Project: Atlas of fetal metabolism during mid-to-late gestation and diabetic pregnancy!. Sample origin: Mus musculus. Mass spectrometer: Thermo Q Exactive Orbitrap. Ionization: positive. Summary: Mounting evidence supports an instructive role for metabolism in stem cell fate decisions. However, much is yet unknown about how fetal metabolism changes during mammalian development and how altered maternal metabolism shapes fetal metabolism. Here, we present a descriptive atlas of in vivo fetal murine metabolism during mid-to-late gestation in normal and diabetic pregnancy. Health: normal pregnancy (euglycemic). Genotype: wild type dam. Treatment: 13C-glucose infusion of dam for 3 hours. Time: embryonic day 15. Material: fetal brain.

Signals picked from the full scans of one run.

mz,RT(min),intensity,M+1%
143.070,24.97,3.1e3,-
179.106,25.03,4.4e3,-
306.299,25.03,3.9e3,-
138.091,25.03,3.8e3,-
273.143,25.03,3.7e3,-
209.153,25.09,4.6e3,-
366.209,25.09,4.2e3,-
149.059,25.09,3.3e3,-
243.195,25.15,4.4e3,-
117.091,25.15,4.0e3,-
180.113,25.15,3.8e3,-
168.102,25.15,3.3e3,-
185.128,25.21,3.4e3,-
224.091,25.27,4.4e3,-
153.102,25.27,3.1e3,-
171.120,25.33,7.1e3,-
167.081,25.33,4.2e3,-
468.388,25.33,4.1e3,-
89.071,25.33,4.0e3,-
193.143,25.33,3.5e3,-
164.128,25.33,3.4e3,-
230.247,25.39,6.1e4,13
229.126,25.39,4.8e3,-
324.143,25.39,4.3e3,-
174.148,25.39,4.3e3,-
155.070,25.39,3.9e3,-
385.146,25.39,3.8e3,-
171.172,25.51,1.2e4,-
230.130,25.51,4.9e3,-
239.236,25.51,4.7e3,-
91.055,25.58,4.1e3,-
141.066,25.58,4.0e3,-
138.055,25.58,3.7e3,-
139.075,25.58,3.7e3,-
361.175,25.58,3.4e3,-
304.299,25.63,1.3e4,-
253.147,25.63,4.6e3,-
170.081,25.63,4.1e3,-
171.105,25.69,6.1e3,-
171.051,25.69,5.8e3,-
177.085,25.69,4.8e3,-
188.091,25.69,4.3e3,-
410.183,25.69,4.1e3,-
134.081,25.69,4.0e3,-
254.149,25.69,3.7e3,-
113.060,25.69,3.5e3,-
212.011,25.76,4.0e4,-
241.216,25.76,3.7e3,-
215.138,25.81,4.4e3,-
161.117,25.81,4.2e3,-
299.159,25.81,3.6e3,-
171.105,25.87,6.9e3,-
202.216,25.93,2.5e4,-
341.217,25.93,4.5e3,-
119.086,25.93,3.7e3,-
280.153,25.99,4.3e3,-
346.031,25.99,3.8e3,-
344.033,25.99,3.3e3,-
490.979,26.05,5.8e3,-
251.127,26.05,4.5e3,-
380.336,26.05,4.5e3,-
149.059,26.05,3.5e3,-
212.062,26.11,3.6e4,-
171.088,26.11,1.1e4,-
460.033,26.11,4.3e3,-
152.070,26.11,4.2e3,-
268.103,26.11,4.0e3,-
117.091,26.11,4.0e3,-
225.184,26.11,3.9e3,-
260.148,26.11,3.6e3,-
228.268,26.18,7.9e3,-
177.148,26.18,5.0e3,-
194.129,26.18,4.2e3,-
287.221,26.18,3.6e3,-
212.136,26.23,9.4e3,-
226.122,26.23,3.6e3,-
212.115,26.29,7.3e3,-
208.108,26.29,4.1e3,-
382.039,26.29,3.7e3,-
192.138,26.29,3.6e3,-
171.172,26.35,1.3e4,-
422.183,26.35,4.1e3,-
136.112,26.35,3.5e3,-
212.059,26.41,3.0e4,-
299.159,26.41,3.4e3,-
213.195,26.47,5.2e3,-
174.185,26.47,4.9e3,-
223.168,26.53,4.5e3,-
200.237,26.59,7.3e3,-
239.236,26.59,4.5e3,-
247.226,26.59,4.4e3,-
164.136,26.59,4.2e3,-
215.102,26.59,4.0e3,-
179.118,26.59,3.2e3,-
254.149,26.71,4.0e3,-
78.956,26.71,3.8e3,-
158.190,26.83,3.6e4,12
212.175,26.83,3.5e4,-
212.059,26.83,3.5e4,-
212.073,26.83,8.5e3,-
214.216,26.89,6.2e3,-
104.059,26.89,4.0e3,-
230.130,26.89,3.4e3,-
212.127,26.95,4.0e4,-
186.221,26.95,3.8e4,14
143.070,26.95,4.2e3,-
385.145,26.95,3.7e3,-
333.188,27.00,3.6e3,-
324.143,27.06,4.0e3,-
231.158,27.12,3.9e3,-
205.118,27.18,4.1e3,-
196.117,27.18,3.9e3,-
194.154,27.24,5.9e3,-
212.011,27.30,3.2e4,-
380.336,27.30,4.8e3,-
170.081,27.36,4.3e3,-
164.136,27.47,4.3e3,-
410.182,27.53,4.0e3,-
223.168,27.53,3.9e3,-
194.129,27.53,3.9e3,-
174.076,27.53,3.2e3,-
166.050,27.59,3.7e3,-
512.414,27.70,4.2e3,-
154.990,27.76,3.1e4,-
171.106,27.76,5.4e3,-
570.456,27.76,3.9e3,-
421.199,27.76,3.7e3,-
